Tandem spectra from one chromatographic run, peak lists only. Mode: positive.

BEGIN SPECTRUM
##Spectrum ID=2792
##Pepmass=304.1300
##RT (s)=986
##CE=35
ProductMz     Abund
===================
 103.9084         3
 127.0031        19
 132.8691         3
 150.0119        11
 154.9599       100
 215.0692        15
 229.0124         7
 247.0200         5
 257.9992         8
 259.0548         2
 268.0643         7
 286.0724        38
 287.0954        17
 295.3695         3
END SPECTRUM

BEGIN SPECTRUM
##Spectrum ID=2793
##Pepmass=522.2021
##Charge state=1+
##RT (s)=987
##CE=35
ProductMz     Abund
===================
 324.8270        18
 325.9399        15
 332.2383        18
 343.9147        28
 344.8055        16
 373.3784        26
 374.2949        23
 429.1979        33
 487.1945        40
 487.9667        91
 505.1874        90
 506.0774       100
 513.9803        97
 514.9831        17
END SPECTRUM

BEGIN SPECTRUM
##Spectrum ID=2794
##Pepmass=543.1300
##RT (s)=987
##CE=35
ProductMz     Abund
===================
 211.0902        13
 226.1256        10
 340.1580        20
 342.3737        10
 358.2702       100
 396.2816        37
 430.2687        33
 437.1523        10
 454.3110        20
 498.3605        13
 508.2612        14
 524.5298        20
 525.4421        39
 526.4020        30
END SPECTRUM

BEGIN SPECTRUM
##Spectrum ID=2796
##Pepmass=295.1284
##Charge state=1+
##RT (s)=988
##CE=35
ProductMz     Abund
===================
 119.9405        88
 130.0119        11
 148.0412       100
 249.1347        20
 260.1708        18
 277.1341        93
 285.8310         6
END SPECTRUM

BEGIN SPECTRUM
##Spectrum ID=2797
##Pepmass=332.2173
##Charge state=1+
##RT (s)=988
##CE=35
ProductMz     Abund
===================
 148.1237         2
 185.0977        11
 213.0239       100
 219.1863         3
 243.0258        40
 314.2129        66
 322.8422         4
END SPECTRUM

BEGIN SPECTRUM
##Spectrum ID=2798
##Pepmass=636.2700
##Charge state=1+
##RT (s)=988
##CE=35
ProductMz     Abund
===================
 244.1433        24
 245.1858        18
 306.6868         6
 324.9317       100
 341.2473         5
 358.2534        14
 359.3268         8
 486.4171        28
 487.0422        38
 533.0641         5
 600.3609         5
 617.3615        11
 618.3791        45
 619.2281         9
END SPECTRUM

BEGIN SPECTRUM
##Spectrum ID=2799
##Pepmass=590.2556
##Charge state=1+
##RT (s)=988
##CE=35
ProductMz     Abund
===================
 223.0695        14
 240.2335        17
 258.1635        56
 276.1477       100
 298.1777        20
 315.1356        65
 438.0233        12
 444.2302       100
 554.4404        19
 555.1843        28
 556.2333        13
 571.4167        24
 572.4029        75
 573.2784        90
END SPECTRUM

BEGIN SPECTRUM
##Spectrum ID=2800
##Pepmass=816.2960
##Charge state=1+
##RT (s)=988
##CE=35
ProductMz     Abund
===================
 294.9027        34
 324.7630        19
 456.9742        52
 486.9220        33
 497.4955        17
 618.8578        72
 636.7818        61
 670.9738        20
 740.9608        28
 780.3520        22
 781.2111        17
 798.4066       100
 799.3648        32
 800.3100        21
END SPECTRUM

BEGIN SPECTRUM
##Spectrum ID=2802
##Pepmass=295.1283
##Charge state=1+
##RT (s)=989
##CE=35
ProductMz     Abund
===================
 101.9930         3
 120.0362        90
 129.9623        10
 147.9554        96
 249.1620        29
 260.1841        13
 277.1808       100
 285.9470         7
END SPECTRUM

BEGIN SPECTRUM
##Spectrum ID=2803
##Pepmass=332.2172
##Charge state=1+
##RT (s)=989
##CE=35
ProductMz     Abund
===================
 185.0744        10
 213.0949       100
 219.0170         3
 243.0675        38
 314.1762        71
 322.8757         7
END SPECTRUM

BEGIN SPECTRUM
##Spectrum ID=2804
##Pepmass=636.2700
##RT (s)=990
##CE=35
ProductMz     Abund
===================
 244.1120        37
 245.1648        29
 324.8806       100
 342.2613         9
 358.2529        19
 359.2642        13
 392.3115         9
 486.8428        77
 489.1293         9
 499.2229        10
 516.9241        11
 617.3427        38
 618.3526        63
 619.5945        12
END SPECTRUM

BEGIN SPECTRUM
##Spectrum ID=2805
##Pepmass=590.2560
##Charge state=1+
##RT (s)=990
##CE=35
ProductMz     Abund
===================
 240.1868        15
 241.1777        11
 258.1326        34
 276.1215        35
 298.1696        24
 315.1736        27
 418.7913        17
 426.9791        25
 444.2817       100
 556.2720        29
 571.2916        21
 572.1791        50
 573.3732        86
 581.9747        17
END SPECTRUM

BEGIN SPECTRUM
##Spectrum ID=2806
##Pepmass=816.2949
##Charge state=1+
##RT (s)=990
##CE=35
ProductMz     Abund
===================
 324.8960        89
 456.5101        50
 457.1872        39
 466.2822        28
 474.8513        36
 486.6799        52
 540.6459        44
 618.1956        78
 637.1331        29
 654.9867        28
 780.7320       100
 797.4766        71
 798.3383        79
 799.0424        97
END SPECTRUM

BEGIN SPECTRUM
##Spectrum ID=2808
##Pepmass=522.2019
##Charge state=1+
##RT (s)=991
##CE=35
ProductMz     Abund
===================
 324.8943        33
 335.9091         4
 342.9471         9
 353.9074         4
 355.2021         5
 373.1990        25
 435.3683         6
 485.3218         9
 486.2968        28
 486.9747       100
 503.2388        27
 504.3732        63
 505.0054        54
 512.5001         8
END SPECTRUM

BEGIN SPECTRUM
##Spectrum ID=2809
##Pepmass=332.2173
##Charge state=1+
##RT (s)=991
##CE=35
ProductMz     Abund
===================
 185.1026         9
 213.0115       100
 243.0438        39
 314.1897        65
 322.9057         5
END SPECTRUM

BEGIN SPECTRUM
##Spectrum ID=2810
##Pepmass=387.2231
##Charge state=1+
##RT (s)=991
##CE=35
ProductMz     Abund
===================
 187.0289        22
 203.1422       100
 214.9440         4
 254.0027        44
 270.1666         3
 271.9353        21
 288.3426        12
 313.2443         2
 325.1343         2
 343.0450         3
 369.2908        44
 371.3153         2
 377.9221        17
 378.7173         8
END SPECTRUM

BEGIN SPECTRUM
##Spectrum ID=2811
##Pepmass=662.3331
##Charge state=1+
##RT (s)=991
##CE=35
ProductMz     Abund
===================
 331.1013         7
 418.2378        24
 419.2307        14
 436.2227        63
 443.2377        27
 476.3691        13
 539.1346        12
 540.2910         9
 549.3278        11
 557.1705        32
 626.5352         8
 627.4484        15
 644.3634       100
 645.3590        37
END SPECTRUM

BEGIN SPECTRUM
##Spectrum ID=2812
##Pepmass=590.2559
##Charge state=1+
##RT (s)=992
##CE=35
ProductMz     Abund
===================
 240.0594        12
 241.0563         8
 258.1072        46
 276.1580        46
 298.0144        19
 315.1738        51
 427.1483        11
 443.5214        19
 444.2955       100
 555.3123        15
 556.3032        20
 571.3332        25
 572.3148        43
 573.3638        80
END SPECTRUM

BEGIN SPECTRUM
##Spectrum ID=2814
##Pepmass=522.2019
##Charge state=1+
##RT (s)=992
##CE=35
ProductMz     Abund
===================
 324.8832        37
 340.1782         5
 342.9086        11
 372.6541         9
 373.2706        20
 417.1168         5
 458.2894         4
 485.8007        15
 486.8218       100
 503.3679        29
 504.4140        62
 505.1263        49
 512.5960         5
 513.3625         4
END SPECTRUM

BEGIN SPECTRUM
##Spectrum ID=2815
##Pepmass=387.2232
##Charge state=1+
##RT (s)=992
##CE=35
ProductMz     Abund
===================
 184.9714         3
 187.0725        13
 203.0948       100
 215.0910         3
 254.1428        18
 272.0407        14
 369.2652        29
 372.4572         2
 377.8909         4
END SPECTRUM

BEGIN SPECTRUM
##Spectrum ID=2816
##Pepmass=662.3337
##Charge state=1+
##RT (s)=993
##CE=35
ProductMz     Abund
===================
 331.2143        11
 401.3100        13
 418.2824        33
 419.2979        14
 436.2767        98
 443.2531        32
 476.2759        18
 539.2951        16
 540.2376        13
 557.4241        27
 626.4833        18
 627.4270        21
 644.3928       100
 645.3054        53
END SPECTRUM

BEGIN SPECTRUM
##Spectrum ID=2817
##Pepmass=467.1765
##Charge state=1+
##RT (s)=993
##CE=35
ProductMz     Abund
===================
 205.0931         6
 217.1162         8
 263.0999         7
 284.0740         4
 302.1132        13
 303.1527         4
 320.1770        48
 334.1048         3
 351.9716         3
 385.2238         3
 403.2282        21
 431.1830        44
 449.1785       100
 457.9710        11
END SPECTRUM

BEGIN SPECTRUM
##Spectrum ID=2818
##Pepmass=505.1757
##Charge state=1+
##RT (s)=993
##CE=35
ProductMz     Abund
===================
 225.0414        21
 226.0228        32
 243.2404        55
 243.9907        15
 304.3157        18
 321.2700        20
 339.1784        14
 357.0845        15
 358.2316        20
 391.4755        13
 486.3220       100
 487.3506        80
 488.3223        39
 496.5244        18
END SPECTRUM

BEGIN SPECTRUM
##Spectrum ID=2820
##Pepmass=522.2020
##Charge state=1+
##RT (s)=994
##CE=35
ProductMz     Abund
===================
 186.9769         3
 279.2775         5
 324.9551        23
 330.3081         2
 342.3858         5
 343.0661         7
 373.2929        15
 399.1263         3
 485.5536         6
 486.3659        19
 486.9671        84
 503.2910        20
 504.8299       100
 513.5996         3
END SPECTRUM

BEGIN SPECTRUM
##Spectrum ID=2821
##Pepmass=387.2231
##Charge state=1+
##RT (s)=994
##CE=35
ProductMz     Abund
===================
 187.0356        10
 203.0527       100
 215.1182         4
 254.0517        30
 271.9782        22
 288.3234         4
 289.9164         3
 341.0704         3
 369.2224        26
 370.2141         4
 378.1332        11
 378.7884         6
END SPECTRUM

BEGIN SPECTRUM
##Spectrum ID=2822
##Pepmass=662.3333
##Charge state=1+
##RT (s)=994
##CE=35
ProductMz     Abund
===================
 331.1610        11
 418.2158        24
 425.3917        10
 436.2217        85
 443.3040        30
 476.2917        16
 539.3195        16
 540.3599        12
 549.2783        16
 557.2650        27
 626.2162        19
 627.3003        13
 644.2590       100
 645.3918        44
END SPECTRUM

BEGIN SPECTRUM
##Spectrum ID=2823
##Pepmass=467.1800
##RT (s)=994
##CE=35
ProductMz     Abund
===================
 205.0543        11
 217.0638         5
 263.0657         5
 284.1830         4
 302.2201        17
 320.2162        56
 385.1521         7
 392.6759         3
 403.1866        27
 413.1836         3
 431.2516        55
 449.2137       100
 450.1042         3
 458.5150         7
END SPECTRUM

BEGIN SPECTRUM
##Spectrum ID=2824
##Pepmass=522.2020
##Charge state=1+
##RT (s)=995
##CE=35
ProductMz     Abund
===================
 294.2294         8
 324.9981        11
 326.0118        22
 342.2361         8
 373.2301         9
 374.2302        10
 435.3222        21
 447.1383        14
 487.8148       100
 504.3727        24
 505.4637        87
 506.2006        26
 513.7083        19
 514.4700         9
END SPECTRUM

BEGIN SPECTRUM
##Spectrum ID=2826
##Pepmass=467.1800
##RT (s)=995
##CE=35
ProductMz     Abund
===================
 205.0827         8
 217.1203         6
 262.9993         8
 284.1783         5
 302.0774        23
 320.2249        65
 338.1694         5
 385.1726         8
 403.1491        25
 421.3328         4
 431.2537        57
 448.5179        10
 449.2463       100
 457.6874         7
END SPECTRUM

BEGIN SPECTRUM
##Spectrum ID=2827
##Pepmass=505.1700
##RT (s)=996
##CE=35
ProductMz     Abund
===================
 184.0048        19
 209.1680        20
 226.0139        24
 243.1169        44
 244.1590        24
 320.2473        24
 357.1554        36
 358.2019        30
 416.1206        18
 468.3957        26
 486.4756       100
 487.4722        48
 488.4996        50
 495.8453        17
END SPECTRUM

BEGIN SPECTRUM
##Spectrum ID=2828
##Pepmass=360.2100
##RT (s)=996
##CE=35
ProductMz     Abund
===================
 148.0573         7
 162.9872         5
 180.9173         3
 185.1294        21
 213.0189       100
 223.0003         5
 228.8695        35
 241.1262         2
 245.2854         2
 324.7771        56
 325.9939         9
 342.1181        33
 343.1343        52
 350.8207         6
END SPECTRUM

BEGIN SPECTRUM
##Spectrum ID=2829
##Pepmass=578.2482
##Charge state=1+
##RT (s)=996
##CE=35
ProductMz     Abund
===================
 258.2883        22
 276.2089        17
 332.1628        10
 333.1431        16
 350.1891        16
 351.2016        10
 387.2825        22
 405.3484        13
 444.3857        30
 445.3401        49
 542.3118        10
 559.3047       100
 560.3740        54
 568.9995        10
END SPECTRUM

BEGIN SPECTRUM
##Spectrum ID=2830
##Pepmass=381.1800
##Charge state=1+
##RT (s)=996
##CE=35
ProductMz     Abund
===================
 133.0428         5
 217.1579         5
 218.0146         3
 221.1272        12
 234.2045         3
 249.0992       100
 260.9684         5
 262.0978         8
 345.2760         3
 362.1653        12
 363.2893        51
 364.4109         4
 371.6973         8
 372.2989         5
END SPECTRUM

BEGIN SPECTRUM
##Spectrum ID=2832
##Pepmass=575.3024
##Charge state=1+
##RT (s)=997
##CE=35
ProductMz     Abund
===================
 216.9772         9
 227.1248         4
 234.0562         7
 330.1688         6
 331.1589        23
 342.2975         8
 349.1057        38
 415.3476         4
 425.1371        10
 443.2221        88
 539.3492         5
 540.3120         6
 557.3277       100
 558.2706        21
END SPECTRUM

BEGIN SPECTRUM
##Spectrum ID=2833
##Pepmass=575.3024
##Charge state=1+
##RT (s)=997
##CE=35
ProductMz     Abund
===================
 217.0450        10
 234.1321         9
 313.2019         6
 331.1696        19
 332.1365         7
 342.1889         7
 349.1435        39
 350.1819         6
 425.2719         8
 443.2458       100
 444.2645        25
 557.3362        99
 558.3130        57
 559.1944         7
END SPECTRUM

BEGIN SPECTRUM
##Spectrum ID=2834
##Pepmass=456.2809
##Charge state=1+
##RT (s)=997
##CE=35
ProductMz     Abund
===================
 227.1823         2
 244.1129       100
 245.1120         9
END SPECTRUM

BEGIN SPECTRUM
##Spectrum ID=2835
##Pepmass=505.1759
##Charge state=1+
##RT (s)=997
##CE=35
ProductMz     Abund
===================
 209.2109         6
 225.0919         6
 226.0937        18
 243.0946        22
 244.1572         8
 263.1748        14
 320.2285        15
 357.0559        23
 391.4167         6
 468.3516        11
 469.3428         7
 486.2906       100
 487.2891        52
 488.3714        21
END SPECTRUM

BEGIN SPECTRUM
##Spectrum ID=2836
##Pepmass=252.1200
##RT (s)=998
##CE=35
ProductMz     Abund
===================
 164.9970         9
 206.0896       100
 234.0662         2
 242.8513         3
END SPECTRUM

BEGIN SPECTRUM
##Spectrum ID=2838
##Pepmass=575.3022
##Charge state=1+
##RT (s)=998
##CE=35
ProductMz     Abund
===================
 217.1257        10
 227.0798         4
 234.1249         7
 313.2263         7
 330.1888         5
 331.1431        25
 342.2317        10
 349.1473        40
 425.2649        11
 443.2526        97
 539.2481         6
 540.3878         7
 557.3331       100
 558.2629        24
END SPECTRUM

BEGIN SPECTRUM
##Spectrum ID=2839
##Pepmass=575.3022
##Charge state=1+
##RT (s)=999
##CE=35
ProductMz     Abund
===================
 217.0173         9
 234.0956         5
 313.1083         6
 331.1434        24
 332.2070         5
 342.2093         8
 349.1307        40
 350.1755         5
 425.2291        11
 443.2533        93
 444.2847        21
 539.4525         5
 557.3041       100
 558.2921        48
END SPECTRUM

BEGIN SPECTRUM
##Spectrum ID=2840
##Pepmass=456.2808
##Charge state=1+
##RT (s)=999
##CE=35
ProductMz     Abund
===================
 244.1215       100
 245.1413        10
END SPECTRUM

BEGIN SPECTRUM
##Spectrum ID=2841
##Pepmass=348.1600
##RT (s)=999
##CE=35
ProductMz     Abund
===================
 133.0297         3
 149.9952        18
 154.9386         6
 171.0831        24
 175.0210         3
 198.9881       100
 216.0541         5
 217.1518         3
 228.8863         5
 247.1364        64
 304.1877        22
 312.0369         4
 330.0618        37
 339.2743         3
END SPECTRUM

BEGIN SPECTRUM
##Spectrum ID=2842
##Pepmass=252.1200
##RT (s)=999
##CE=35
ProductMz     Abund
===================
 165.0499         8
 206.0924       100
 243.2931         2
END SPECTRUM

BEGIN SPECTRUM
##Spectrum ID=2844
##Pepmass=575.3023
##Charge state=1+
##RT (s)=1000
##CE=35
ProductMz     Abund
===================
 217.0468         9
 227.1562         4
 234.1549         6
 313.2386         5
 331.1647        24
 342.1920         7
 349.2278        40
 415.3118         4
 425.2941         7
 443.2402        85
 462.3604         4
 540.3591         5
 557.2844       100
 558.3184        21
END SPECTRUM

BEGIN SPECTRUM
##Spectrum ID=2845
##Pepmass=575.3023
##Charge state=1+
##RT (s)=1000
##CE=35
ProductMz     Abund
===================
 217.0186         9
 234.1151         5
 313.1519         6
 331.1314        23
 332.2641         6
 342.1632        10
 349.1366        40
 350.2183         6
 425.2174         9
 443.2683        89
 444.2449        19
 540.2197         6
 557.3462       100
 558.2809        46
END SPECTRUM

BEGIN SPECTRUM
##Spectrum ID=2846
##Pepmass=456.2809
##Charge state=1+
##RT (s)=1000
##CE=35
ProductMz     Abund
===================
 244.1402       100
 245.1353         6
END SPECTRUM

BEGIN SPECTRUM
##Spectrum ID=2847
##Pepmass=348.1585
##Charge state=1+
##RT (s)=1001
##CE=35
ProductMz     Abund
===================
 132.9602         3
 150.0694        19
 154.9931        10
 171.1490        29
 181.0415         6
 199.0815       100
 201.1456         4
 212.9416         3
 217.1803         4
 234.1945         4
 247.1444        71
 304.2784        24
 312.3034         4
 330.1967        39
END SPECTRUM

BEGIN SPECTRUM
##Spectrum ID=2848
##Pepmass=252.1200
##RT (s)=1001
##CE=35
ProductMz     Abund
===================
 164.9513        10
 206.0721       100
 242.8704         3
END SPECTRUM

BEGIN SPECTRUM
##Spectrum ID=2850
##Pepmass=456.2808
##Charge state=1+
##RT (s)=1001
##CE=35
ProductMz     Abund
===================
 227.2239         4
 244.1062       100
END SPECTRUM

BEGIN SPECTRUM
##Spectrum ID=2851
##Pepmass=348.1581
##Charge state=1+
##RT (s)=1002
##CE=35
ProductMz     Abund
===================
 132.9572         4
 150.0377        25
 154.9944         4
 171.0746        19
 180.9756         6
 199.0357       100
 214.2014         3
 217.1239         4
 229.0471         5
 247.1444        80
 304.2050        20
 312.1124         5
 330.0292        50
 339.2326         8
END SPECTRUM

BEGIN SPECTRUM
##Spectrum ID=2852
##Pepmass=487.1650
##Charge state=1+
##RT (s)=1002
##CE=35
ProductMz     Abund
===================
 226.1605        15
 227.2652        14
 244.1289        15
 258.9561        14
 261.2480        10
 341.3145        18
 371.0787        70
 372.2705        14
 397.8526        13
 416.3674        10
 469.2990       100
 470.3220        34
 477.9822        24
 478.8487        14
END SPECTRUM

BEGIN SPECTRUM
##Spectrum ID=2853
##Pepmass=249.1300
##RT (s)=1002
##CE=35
ProductMz     Abund
===================
  71.9822         2
 133.0256         2
 150.0580       100
 201.1203         6
 203.0941        18
 230.9386        24
END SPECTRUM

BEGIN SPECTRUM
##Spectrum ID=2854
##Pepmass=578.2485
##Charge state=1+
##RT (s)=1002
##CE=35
ProductMz     Abund
===================
 240.2450        14
 258.1848        25
 259.1494        15
 276.2239        39
 332.2130        18
 333.2067        15
 351.1802        16
 387.3508        33
 443.2671        12
 444.3357        30
 445.2751        57
 542.4332        14
 559.3212       100
 560.2724        90
END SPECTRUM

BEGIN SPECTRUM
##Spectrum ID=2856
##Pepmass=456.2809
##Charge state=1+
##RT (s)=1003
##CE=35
ProductMz     Abund
===================
 227.1163         2
 244.0998       100
END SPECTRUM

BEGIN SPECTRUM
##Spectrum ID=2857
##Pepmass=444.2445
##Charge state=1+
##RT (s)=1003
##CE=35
ProductMz     Abund
===================
 197.1520         3
 203.0631        63
 214.0500         7
 218.1425         3
 224.0280         5
 242.0100        40
 245.1275         2
 246.1358         3
 298.1778         2
 409.2597         3
 426.2643       100
 427.2014        55
 435.0738         6
END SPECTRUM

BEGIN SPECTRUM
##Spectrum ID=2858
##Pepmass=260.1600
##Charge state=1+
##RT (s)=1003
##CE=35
ProductMz     Abund
===================
 147.0023         2
 242.1666       100
 243.1579        87
END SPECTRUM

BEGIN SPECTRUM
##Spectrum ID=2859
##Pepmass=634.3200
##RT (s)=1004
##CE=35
ProductMz     Abund
===================
 244.0972       100
 324.1559         5
 340.1496        16
 341.2490         7
 358.1824        54
 391.1456        16
 485.1135         4
 488.2053        15
 517.0685         4
 532.2906        29
 590.7746         5
 599.2967         7
 616.1242        21
 617.3026        39
END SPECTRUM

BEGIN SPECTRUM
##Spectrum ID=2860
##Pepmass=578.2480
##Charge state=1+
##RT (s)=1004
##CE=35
ProductMz     Abund
===================
 240.1305        15
 258.1316        20
 259.1562        14
 276.1795        24
 351.2195        15
 387.2067        28
 405.3324        13
 443.2823        13
 444.2473        30
 445.2881        62
 446.2603        13
 542.3032        12
 559.3270       100
 560.2543        65
END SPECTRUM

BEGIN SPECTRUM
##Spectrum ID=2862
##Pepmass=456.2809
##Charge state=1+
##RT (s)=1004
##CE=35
ProductMz     Abund
===================
 227.1301         2
 244.1093       100
END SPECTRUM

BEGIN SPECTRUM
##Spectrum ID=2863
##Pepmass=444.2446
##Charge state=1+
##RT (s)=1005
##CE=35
ProductMz     Abund
===================
 197.2273         3
 203.1475        62
 214.1737        10
 224.1065         7
 225.1058         3
 242.1035        41
 244.1968         2
 245.1390         7
 246.2198         6
 409.3098         4
 425.4234         6
 426.2893       100
 427.2816        61
 435.5125         4
END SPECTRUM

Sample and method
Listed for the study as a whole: food metagenome, blank sample
MS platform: LTQ-FT (Thermo Fisher Scientific)
Run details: food: Natto; organism: food metagenome
Dataset: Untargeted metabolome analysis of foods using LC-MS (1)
